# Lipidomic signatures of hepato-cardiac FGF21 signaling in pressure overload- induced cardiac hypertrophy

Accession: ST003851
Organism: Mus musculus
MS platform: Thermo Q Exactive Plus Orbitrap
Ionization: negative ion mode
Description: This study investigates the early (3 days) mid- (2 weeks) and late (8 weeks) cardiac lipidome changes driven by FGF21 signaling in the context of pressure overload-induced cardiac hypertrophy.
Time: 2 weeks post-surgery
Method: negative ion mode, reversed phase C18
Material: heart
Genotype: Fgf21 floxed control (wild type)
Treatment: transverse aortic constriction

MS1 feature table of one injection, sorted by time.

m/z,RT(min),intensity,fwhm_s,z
904.6077,8.04,1.0e5,6,-
1488.0436,8.06,3.1e5,9,1
925.4741,8.06,1.4e5,14,-
781.5031,8.06,1.4e5,9,-
897.4469,8.06,1.1e5,16,-
187.9408,8.06,7.7e4,21,-
683.0549,8.06,7.1e4,12,-
603.0287,8.06,7.0e4,4,-
705.0582,8.06,6.8e4,6,-
555.0298,8.07,7.6e4,5,-
169.0858,8.07,7.2e4,13,-
495.0289,8.08,8.7e4,36,-
789.5557,8.08,8.0e4,8,-
385.0117,8.08,7.9e4,9,-
763.5705,8.08,7.5e4,10,-
315.0078,8.08,7.4e4,4,-
521.0440,8.08,6.4e4,6,-
848.5809,8.09,2.6e5,13,1
712.4841,8.09,8.1e4,6,-
301.0119,8.09,7.5e4,6,-
245.0040,8.09,7.2e4,10,-
559.0413,8.11,9.4e4,48,-
643.0235,8.11,8.2e4,5,-
782.5066,8.11,8.2e4,3,-
925.4532,8.12,1.9e5,7,1
1482.0551,8.12,1.0e5,9,1
598.5058,8.12,9.9e4,8,-
593.0438,8.12,8.3e4,31,-
593.0257,8.12,7.1e4,24,-
395.0152,8.12,7.1e4,8,-
221.0036,8.12,6.5e4,7,-
889.4538,8.13,1.7e5,10,-
525.0194,8.13,7.3e4,32,-
924.4721,8.14,2.5e5,19,-
915.4210,8.14,9.0e4,10,-
317.0069,8.14,8.2e4,17,-
838.4553,8.14,7.7e4,10,-
449.0071,8.14,7.4e4,15,-
597.0190,8.14,7.2e4,31,-
605.0265,8.14,7.1e4,22,-
399.0104,8.16,7.8e4,27,-
389.0067,8.16,7.2e4,7,-
202.8563,8.17,7.9e4,9,-
527.0349,8.17,7.0e4,34,-
466.9975,8.17,6.9e4,8,-
615.0295,8.17,6.8e4,13,-
513.0193,8.17,6.8e4,25,-
808.5507,8.18,1.9e5,8,1
325.1849,8.18,1.6e5,31,-
641.0452,8.18,8.5e4,13,-
202.9964,8.18,7.9e4,8,-
625.0503,8.18,7.5e4,9,-
479.0344,8.18,7.3e4,8,-
771.8220,8.18,6.9e4,7,1
912.4239,8.18,6.9e4,14,-
527.0153,8.18,6.9e4,12,-
231.9312,8.20,1.5e5,23,-
917.4213,8.20,1.1e5,9,-
890.4575,8.20,1.1e5,13,-
577.0320,8.20,7.8e4,36,-
627.0294,8.20,6.6e4,32,-
349.0135,8.21,1.0e5,10,-
902.4872,8.21,7.5e4,7,-
773.2336,8.21,7.3e4,9,-
252.9939,8.21,6.9e4,8,-
595.0227,8.21,6.9e4,26,-
703.0421,8.21,6.7e4,10,-
657.0387,8.21,6.7e4,8,-
567.0286,8.21,6.5e4,35,-
220.8867,8.22,1.6e5,11,-
916.4206,8.22,9.3e4,10,-
545.0259,8.22,8.9e4,39,-
509.0444,8.22,7.5e4,14,-
687.0671,8.22,7.0e4,9,-
477.0379,8.22,6.5e4,14,-
920.4607,8.23,3.2e5,12,-
776.5404,8.23,2.7e5,5,-
840.5172,8.23,2.2e5,9,1
734.5142,8.23,1.7e5,8,1
918.4200,8.23,1.4e5,7,1
659.0361,8.23,8.0e4,34,-
589.0320,8.23,7.5e4,32,-
591.0478,8.23,7.2e4,27,-
258.9008,8.24,3.7e5,21,1
762.5659,8.24,1.5e5,25,-
816.5563,8.24,1.3e5,10,1
862.5618,8.24,1.3e5,11,1
473.2830,8.24,1.1e5,25,-
293.1763,8.24,1.0e5,46,-
222.8839,8.24,9.4e4,24,-
381.0200,8.24,8.5e4,16,-
891.4289,8.24,7.6e4,10,-
187.0966,8.24,6.7e4,34,-
201.8581,8.26,2.4e5,19,-
902.4654,8.26,1.4e5,9,1
198.8635,8.26,1.2e5,23,-
605.0442,8.26,7.4e4,24,-
653.0454,8.26,7.1e4,23,-
661.0323,8.26,6.5e4,12,-
868.5993,8.27,1.2e5,14,-
827.5649,8.27,1.0e5,29,-
619.0422,8.27,7.6e4,14,-
157.8997,8.27,7.3e4,18,-
814.5533,8.28,1.7e5,15,-
639.0294,8.28,7.2e4,12,-
537.0183,8.28,7.0e4,28,-
865.4529,8.29,1.3e5,20,1
497.0248,8.29,9.3e4,43,-
651.0492,8.29,7.3e4,14,-
187.1060,8.29,7.1e4,29,-
513.0362,8.29,6.8e4,20,-
663.0487,8.29,6.5e4,4,-
445.0321,8.30,7.0e4,23,-
245.0040,8.30,6.7e4,8,-
849.4587,8.31,1.4e5,12,1
212.9973,8.31,7.9e4,26,-
911.4300,8.31,7.2e4,8,-
403.0218,8.33,7.6e4,21,-
397.0310,8.33,7.2e4,27,-
194.9878,8.33,6.7e4,19,-
212.9102,8.34,1.8e5,13,-
188.9971,8.34,1.3e5,19,-
767.5334,8.34,9.8e4,8,-
579.0280,8.34,8.0e4,39,-
301.0119,8.34,7.7e4,18,-
826.5626,8.35,1.6e5,22,-
763.5981,8.35,9.1e4,9,-
469.0296,8.35,8.9e4,32,-
182.9864,8.35,7.6e4,14,-
215.8453,8.35,7.3e4,9,-
307.0024,8.35,7.2e4,18,-
332.9985,8.35,6.8e4,31,-
848.4559,8.36,2.1e5,10,-
341.0044,8.36,1.2e5,19,-
898.4617,8.37,1.2e5,9,-
262.9951,8.37,8.3e4,34,-
303.0076,8.37,7.9e4,17,-
230.9882,8.38,8.6e4,22,-
197.0023,8.38,8.5e4,22,-
297.1628,8.38,7.2e4,24,-
215.0130,8.38,6.5e4,19,-
152.9957,8.39,1.0e5,20,-
385.0117,8.39,8.0e4,14,-
479.0339,8.39,7.0e4,21,-
752.5248,8.40,2.5e5,12,1
897.4598,8.40,1.9e5,10,-
914.4561,8.40,1.5e5,12,-
547.0219,8.40,8.8e4,37,-
265.0106,8.40,8.7e4,37,-
423.0085,8.40,8.1e4,30,-
358.9961,8.40,6.9e4,15,-
507.0286,8.40,6.6e4,17,-
212.9973,8.41,9.8e4,9,-
341.8579,8.41,9.7e4,11,-
353.0047,8.41,6.4e4,11,-
174.9549,8.42,3.1e5,74,-
192.9885,8.42,1.0e5,14,-
200.1185,8.42,1.0e5,24,-
245.0043,8.42,8.9e4,14,-
209.0036,8.42,8.9e4,21,-
861.4602,8.42,6.8e4,11,-
170.9863,8.43,1.5e5,22,-
342.8559,8.43,1.5e5,11,-
1207.7701,8.43,1.4e5,8,1
176.9971,8.43,8.0e4,14,-
965.5071,8.45,9.6e4,9,1
487.0209,8.45,8.1e4,31,-
333.0187,8.45,8.1e4,28,-
515.0153,8.45,6.7e4,25,-
283.0013,8.46,1.2e5,25,-
186.9978,8.46,9.2e4,21,-
912.4553,8.46,8.0e4,16,-
519.0272,8.46,8.0e4,19,-
162.9976,8.46,7.9e4,18,-
319.0026,8.46,7.8e4,29,-
154.9913,8.46,7.1e4,21,-
401.0060,8.47,8.6e4,20,-
308.9982,8.47,8.2e4,22,-
767.5456,8.49,3.3e5,13,1
913.4541,8.49,3.0e5,11,-
229.0089,8.49,9.2e4,22,-
222.9994,8.49,9.0e4,30,-
202.9929,8.49,8.3e4,35,-
356.9996,8.49,7.7e4,18,-
205.0086,8.49,7.5e4,23,-
391.0024,8.49,7.2e4,23,-
289.0118,8.49,7.0e4,31,-
449.0237,8.49,6.9e4,24,-
295.0014,8.49,6.7e4,20,-
569.0241,8.49,6.6e4,19,-
875.5668,8.50,1.3e5,10,1
841.6062,8.50,1.0e5,11,-
212.9969,8.51,7.7e4,5,-
533.0425,8.51,7.7e4,29,-
230.9881,8.51,7.3e4,5,-
187.9772,8.51,7.0e4,14,-
204.9886,8.51,6.8e4,20,-
244.9853,8.51,6.6e4,11,-
252.9906,8.51,6.6e4,19,-
223.0194,8.51,6.6e4,19,-
850.5941,8.52,1.1e5,12,-
234.9996,8.52,9.6e4,18,-
207.0043,8.52,6.6e4,17,-
801.5494,8.53,2.3e5,14,-
834.5565,8.53,1.6e5,8,-
405.0174,8.53,1.2e5,19,-
565.0490,8.53,7.6e4,30,-
401.0425,8.53,7.2e4,15,-
551.0334,8.53,7.2e4,29,-
427.0214,8.53,6.7e4,22,-
298.9963,8.53,6.6e4,36,-
1026.5241,8.54,1.6e5,7,-
337.0299,8.54,1.3e5,19,-
206.9878,8.54,1.0e5,47,-
214.9930,8.54,9.4e4,90,-
419.0329,8.54,9.2e4,32,-
198.9409,8.54,8.4e4,11,-
321.0181,8.54,7.3e4,21,-
483.0457,8.54,6.9e4,22,-
1027.5223,8.55,3.2e5,16,1
365.0248,8.55,1.4e5,18,-
511.0400,8.55,8.7e4,26,-
529.0308,8.55,8.6e4,19,-
353.0246,8.55,7.7e4,24,-
557.0255,8.55,6.6e4,18,-
864.6137,8.57,2.8e5,7,1
383.0155,8.57,1.2e5,38,-
369.0363,8.57,8.2e4,30,-
331.0030,8.57,7.5e4,23,-
615.0461,8.57,7.4e4,65,-
158.8918,8.57,7.4e4,9,-
607.0597,8.57,7.0e4,17,-
190.8874,8.57,6.8e4,11,-
587.0358,8.57,6.8e4,13,-
483.0090,8.57,6.7e4,27,-
992.5692,8.58,3.4e5,16,-
672.4985,8.58,2.3e5,11,1
895.5822,8.58,1.9e5,14,-
501.0364,8.58,1.1e5,21,-
561.0372,8.58,1.1e5,21,-
583.0400,8.58,8.3e4,22,-
305.0233,8.59,1.0e5,28,-
183.0064,8.59,7.4e4,22,-
629.0252,8.59,7.2e4,32,-
883.6051,8.61,2.6e5,9,-
655.0409,8.61,7.9e4,8,-
868.5647,8.63,3.7e5,12,1
932.5437,8.63,2.0e5,8,-
702.5092,8.63,1.6e5,8,-
1029.5268,8.63,1.2e5,8,-
947.5819,8.63,1.1e5,11,-
171.0188,8.63,8.6e4,38,-
219.7764,8.63,8.4e4,6,-
228.9925,8.63,6.5e4,9,-
913.5808,8.64,2.2e5,9,-
993.5740,8.64,2.2e5,15,-
870.4473,8.64,2.2e5,9,-
877.7359,8.64,1.4e5,6,-
206.9719,8.64,1.1e5,24,-
871.4462,8.65,3.5e5,9,-
877.7437,8.65,1.5e5,11,-
233.1543,8.65,1.3e5,11,-
201.9399,8.65,1.3e5,26,-
559.0216,8.65,6.9e4,34,-
887.5654,8.66,2.7e5,12,1
946.5808,8.66,1.8e5,14,-
816.5558,8.66,1.7e5,9,-
641.0448,8.66,1.1e5,7,-
212.9973,8.66,9.1e4,21,-
445.0121,8.66,6.9e4,28,-
820.5593,8.67,1.9e5,9,-
715.5769,8.67,1.2e5,12,-
715.5656,8.67,1.2e5,8,-
180.9884,8.67,1.2e5,12,-
403.0218,8.67,8.0e4,47,-
257.0051,8.67,6.9e4,34,-
914.5864,8.68,1.5e5,13,-
267.0064,8.68,9.7e4,48,-
994.5747,8.68,8.9e4,16,-
245.0040,8.68,7.0e4,16,-
872.4489,8.69,9.7e4,7,-
238.9945,8.70,9.6e4,14,-
653.0446,8.70,7.7e4,12,-
483.0091,8.70,6.5e4,8,-
561.0372,8.71,1.1e5,10,-
182.9863,8.71,7.1e4,38,-
469.0296,8.72,1.2e5,22,-
817.5609,8.72,1.1e5,5,-
1456.0746,8.73,1.3e5,6,1
443.0159,8.73,9.0e4,4,-
284.9970,8.73,8.5e4,34,-
657.0564,8.73,8.4e4,34,-
248.9990,8.73,7.7e4,15,-
395.0152,8.75,1.0e5,4,-
533.0425,8.75,9.7e4,26,-
863.5640,8.75,9.2e4,6,-
672.4984,8.75,8.2e4,6,-
365.0246,8.75,7.9e4,5,-
317.0058,8.75,7.9e4,15,-
267.0098,8.75,7.4e4,9,-
311.1689,8.75,7.2e4,4,-
423.0080,8.75,7.2e4,4,-
485.0245,8.75,7.2e4,4,-
801.5489,8.76,9.0e4,11,-
332.9984,8.76,8.2e4,40,-
852.5769,8.76,7.9e4,7,-
890.4655,8.77,2.0e5,8,-
200.9971,8.77,1.4e5,44,-
719.5276,8.77,1.1e5,6,-
381.0196,8.77,9.0e4,6,-
846.4612,8.77,8.1e4,7,-
431.0161,8.77,7.2e4,31,-
605.0634,8.77,7.0e4,7,-
228.9921,8.77,6.9e4,12,-
219.0045,8.77,6.7e4,12,-
499.0042,8.77,6.7e4,8,-
545.0255,8.77,6.5e4,7,-
852.4500,8.78,1.7e5,7,-
391.2264,8.78,8.6e4,16,-
152.9955,8.78,8.0e4,5,-
549.0377,8.78,7.8e4,34,-
525.0191,8.78,7.4e4,26,-
685.0508,8.78,6.5e4,6,-
719.5444,8.80,2.1e5,6,-
819.5580,8.80,1.8e5,5,-
583.0394,8.80,1.0e5,12,-
319.0025,8.80,8.9e4,40,-
401.0057,8.80,8.0e4,10,-
321.0181,8.80,8.0e4,43,-
567.0288,8.80,7.9e4,4,-
707.0537,8.80,6.9e4,8,-
728.5248,8.81,2.1e5,12,-
768.5322,8.81,1.1e5,10,-
479.0339,8.81,1.0e5,19,-
495.0287,8.81,8.1e4,18,-
763.5388,8.81,8.0e4,13,-
547.0581,8.81,6.5e4,30,-
1482.0910,8.82,3.3e5,7,1
892.5384,8.82,1.9e5,11,1
891.4671,8.82,1.2e5,8,-
447.0278,8.82,9.8e4,19,-
187.0965,8.82,8.2e4,31,-
500.9998,8.82,6.6e4,9,-
846.5478,8.83,1.1e5,10,-
527.0153,8.83,6.7e4,43,-
850.5974,8.84,1.9e5,11,-
835.5338,8.84,1.1e5,8,-
200.1184,8.84,9.5e4,25,-
860.4542,8.84,9.3e4,7,1
826.5609,8.84,8.5e4,18,-
661.0678,8.84,7.5e4,15,-
597.0556,8.84,6.9e4,15,-
381.0001,8.84,6.8e4,12,-
409.0310,8.84,6.7e4,15,-
605.0433,8.84,6.5e4,21,-
417.0175,8.86,1.0e5,13,-
195.0063,8.86,6.8e4,18,-
521.0444,8.86,6.5e4,13,-
204.9885,8.87,9.2e4,16,-
813.5850,8.87,8.2e4,15,-
1485.0997,8.87,6.8e4,6,-
367.0206,8.87,6.7e4,39,-
898.4609,8.88,2.3e5,12,1
851.6010,8.88,1.3e5,9,-
449.0236,8.88,7.8e4,10,-
571.0409,8.88,7.7e4,13,-
234.9996,8.89,1.1e5,44,-
198.9409,8.89,1.0e5,37,-
257.0051,8.89,9.0e4,37,-
262.9950,8.89,8.6e4,22,-
229.0089,8.89,8.5e4,7,-
927.4907,8.89,1.8e5,13,1
896.4602,8.89,1.6e5,16,-
926.4930,8.89,1.2e5,10,-
427.0212,8.89,7.2e4,33,-
399.0269,8.89,6.8e4,36,-
341.8579,8.89,6.5e4,12,-
545.0255,8.89,6.4e4,6,-
897.4586,8.90,3.8e5,13,-
355.0204,8.90,1.6e5,21,-
259.0010,8.90,1.6e5,35,-
437.0235,8.90,1.2e5,36,-
209.0035,8.90,1.0e5,34,-
152.9956,8.90,9.9e4,7,-
519.0270,8.90,8.7e4,32,-
365.0049,8.90,6.5e4,10,-
186.9977,8.92,1.1e5,15,-
803.5651,8.92,9.2e4,20,-
581.0244,8.92,7.6e4,13,-
228.9916,8.92,7.0e4,10,-
565.0122,8.92,6.8e4,15,-
399.0100,8.92,6.7e4,11,-
194.9233,8.92,6.5e4,39,-
351.0090,8.93,1.3e5,23,-
371.0153,8.93,1.0e5,15,-
744.5399,8.93,9.3e4,6,-
465.0181,8.93,8.9e4,27,-
491.0341,8.93,6.6e4,22,-
356.9996,8.94,9.7e4,10,-
401.0061,8.94,9.1e4,31,-
